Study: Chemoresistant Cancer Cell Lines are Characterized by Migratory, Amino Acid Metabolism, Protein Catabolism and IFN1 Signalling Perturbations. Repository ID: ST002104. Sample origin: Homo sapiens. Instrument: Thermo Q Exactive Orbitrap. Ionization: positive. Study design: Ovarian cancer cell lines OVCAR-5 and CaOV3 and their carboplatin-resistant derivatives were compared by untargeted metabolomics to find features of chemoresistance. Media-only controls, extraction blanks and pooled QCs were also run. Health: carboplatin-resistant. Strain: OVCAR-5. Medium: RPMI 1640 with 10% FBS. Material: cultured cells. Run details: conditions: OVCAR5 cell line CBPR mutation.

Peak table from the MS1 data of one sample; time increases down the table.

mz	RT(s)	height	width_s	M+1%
215.0354	1703	2.8e6	35	-
146.9587	1703	1.7e6	8	-
303.9678	1703	9.2e5	31	-
105.9493	1703	7.7e5	9	-
106.9569	1703	6.6e5	24	-
144.9605	1704	3.5e6	7	-
414.7808	1705	9.0e5	39	-
702.4967	1706	1.2e6	28	-
417.7746	1707	2.4e6	45	-
145.8691	1707	1.2e6	22	-
144.1032	1707	1.0e6	9	-
132.1018	1707	7.7e5	25	-
212.0846	1707	6.1e5	10	-
120.9820	1711	7.0e5	6	-
147.0035	1714	2.4e6	7	-
331.1268	1714	1.5e6	88	-
233.9239	1714	1.2e6	10	-
145.0144	1714	9.0e5	17	-
120.9823	1719	8.3e5	13	-
144.1030	1722	1.4e6	7	-
373.2331	1722	6.9e5	5	-
92.0585	1724	5.7e5	37	-
515.2653	1724	1.3e6	56	-
289.0966	1725	3.5e6	30	-
146.9609	1725	2.9e6	10	-
145.0076	1725	2.7e6	16	-
419.0561	1725	2.1e6	24	-
210.8986	1725	1.8e6	81	-
105.9491	1726	1.1e6	5	-
104.9588	1727	2.3e6	79	-
268.9042	1727	1.9e6	37	-
151.8614	1727	1.3e6	87	-
187.9987	1727	1.0e6	11	-
315.8451	1729	2.0e6	41	-
498.4015	1729	1.4e6	44	-
422.7438	1729	1.0e6	22	-
291.0952	1730	1.5e6	32	-
270.9021	1731	1.4e6	38	-
131.9615	1733	2.5e6	58	-
324.8656	1733	1.2e6	20	-
146.9315	1735	1.7e6	30	-
702.4965	1735	1.0e6	11	-
313.8469	1736	1.5e6	52	-
146.9347	1737	1.9e6	55	-
145.8684	1737	1.7e6	7	-
106.9569	1737	9.4e5	63	-
92.0584	1737	8.1e5	17	-
697.5405	1740	8.8e5	21	-
120.9824	1740	8.2e5	6	-
130.9662	1741	7.0e5	7	-
105.9575	1742	1.0e6	37	-
146.9570	1743	2.8e6	10	-
228.9107	1743	1.4e6	34	-
317.8435	1743	9.9e5	39	-
357.8366	1744	6.9e5	6	-
129.9578	1745	1.3e6	5	-
103.9673	1745	5.7e5	10	-
147.0270	1746	2.0e6	83	-
502.7113	1746	9.1e5	15	-
221.0343	1746	7.7e5	8	-
133.9595	1747	1.4e6	48	-
681.5152	1747	1.0e6	5	-
421.0549	1748	1.8e6	71	-
146.9322	1749	2.0e6	39	-
476.3289	1751	1.9e6	68	-
333.1255	1751	1.1e6	7	-
145.8708	1752	1.7e6	6	-
235.9517	1753	7.3e5	6	-
322.8671	1756	1.1e6	6	-
144.1052	1757	1.3e6	10	-
145.8671	1757	1.3e6	5	-
146.9609	1758	2.8e6	8	-
144.9392	1759	2.4e6	11	-
498.4013	1759	1.1e6	63	-
145.0320	1760	1.9e6	9	-
212.8970	1761	1.7e6	54	-
702.4962	1762	9.4e5	17	-
235.9523	1762	9.2e5	5	-
221.0340	1762	8.2e5	12	-
146.9640	1764	2.6e6	10	-
146.9354	1764	1.5e6	18	-
147.0299	1764	1.4e6	9	-
147.0039	1767	3.3e6	7	-
144.9329	1767	2.4e6	16	-
331.8131	1767	1.7e6	99	-
291.0952	1767	1.1e6	39	-
235.8733	1767	8.0e5	5	-
333.8109	1768	2.4e6	68	-
335.8089	1768	1.5e6	102	-
145.0075	1771	3.1e6	7	-
145.0310	1774	2.3e6	29	-
145.8688	1777	1.4e6	21	-
144.1031	1777	1.4e6	19	-
422.7438	1780	1.5e6	45	-
383.2164	1780	7.6e5	7	-
146.9335	1782	1.3e6	27	-
272.2333	1783	1.1e6	9	-
147.0051	1784	1.6e6	9	-
329.8452	1785	7.1e5	18	-
144.9556	1786	1.3e6	7	-
351.2499	1786	1.1e6	6	-
144.9331	1787	2.0e6	9	-
400.2438	1787	8.2e5	39	-
356.2791	1787	5.4e5	10	-
341.7637	1788	1.1e6	7	-
326.8230	1788	9.2e5	14	-
145.0075	1788	3.1e6	7	-
146.9574	1788	2.8e6	5	-
391.2841	1788	7.7e5	25	-
92.0583	1788	6.7e5	77	-
195.1227	1788	5.9e5	10	-
272.2331	1790	6.8e5	10	-
424.7415	1791	1.1e6	60	-
105.9574	1792	7.4e5	5	-
147.0001	1793	2.9e6	21	-
240.7937	1793	7.1e5	13	-
144.1022	1797	1.6e6	5	-
145.8702	1797	1.4e6	5	-
233.9539	1797	7.9e5	17	-
235.9525	1797	7.7e5	19	-
144.9573	1800	2.0e6	15	-
383.2168	1800	6.7e5	5	-
240.7938	1801	7.7e5	4	-
147.0285	1802	1.2e6	113	-
593.6401	1802	6.6e5	6	-
105.9575	1802	6.2e5	11	-
146.9347	1807	1.0e6	52	-
329.8446	1809	6.4e5	5	-
341.7638	1811	7.4e5	17	-
235.8730	1811	6.3e5	13	-
233.9464	1811	5.8e5	14	-
233.9599	1811	5.7e5	12	-
149.0228	1812	6.1e5	8	-
383.2169	1812	5.8e5	10	-
146.9604	1813	2.4e6	11	-
145.0082	1813	1.1e6	11	-
123.0551	1813	6.7e5	9	-
146.9993	1814	2.8e6	4	-
146.9641	1814	1.8e6	16	-
418.7771	1814	8.2e5	8	-
233.9240	1815	1.0e6	6	-
256.0587	1815	5.9e5	10	-
420.7454	1816	5.4e5	6	-
147.0248	1819	8.7e5	11	-
240.7938	1820	7.7e5	58	-
235.9319	1821	6.3e5	5	-
194.8941	1821	5.3e5	23	-
147.0032	1823	2.6e6	12	-
235.9375	1824	1.1e6	5	-
503.7137	1825	8.4e5	8	-
315.8456	1825	6.2e5	10	-
387.2483	1826	8.3e5	51	-
145.0127	1828	5.7e5	10	-
146.9310	1829	7.8e5	13	-
144.1037	1829	1.0e6	21	-
235.9220	1831	1.3e6	8	-
383.2174	1831	8.0e5	29	-
272.2330	1832	9.9e5	68	-
291.0953	1834	7.2e5	4	-
503.7139	1834	6.5e5	12	-
144.9576	1835	1.5e6	5	-
233.9389	1835	1.2e6	31	-
235.9376	1835	1.0e6	13	-
391.2838	1835	7.1e5	52	-
351.7516	1835	5.8e5	15	-
257.1495	1836	7.5e5	43	-
356.2794	1837	7.5e5	17	-
224.9143	1842	1.1e6	22	-
291.0954	1842	5.7e5	24	-
137.0711	1842	5.3e5	8	-
106.9569	1843	7.6e5	22	-
144.1060	1843	5.9e5	9	-
151.0967	1844	5.4e5	15	-
146.9996	1847	2.5e6	7	-
145.0076	1847	1.4e6	11	-
326.8232	1848	7.3e5	12	-
498.4013	1848	5.3e5	19	-
212.1056	1849	6.2e5	12	-
256.0588	1849	5.9e5	23	-
340.2813	1849	7.1e5	21	-
331.1271	1849	6.8e5	20	-
589.6464	1849	5.6e5	13	-
144.1024	1851	1.1e6	29	-
505.7123	1851	6.7e5	16	-
233.9392	1855	1.1e6	13	-
235.9376	1855	1.1e6	5	-
461.6830	1855	6.1e5	15	-
233.9241	1858	8.6e5	10	-
356.2788	1858	6.6e5	9	-
149.0230	1858	6.3e5	17	-
104.0705	1858	6.0e5	24	-
515.2648	1858	5.7e5	5	-
235.8735	1858	5.6e5	7	-
232.1903	1859	6.5e5	14	-
144.9665	1861	2.8e6	20	-
147.0022	1861	1.9e6	8	-
146.9636	1861	1.1e6	5	-
145.8691	1861	6.3e5	19	-
256.0586	1862	5.6e5	8	-
329.8450	1863	8.1e5	17	-
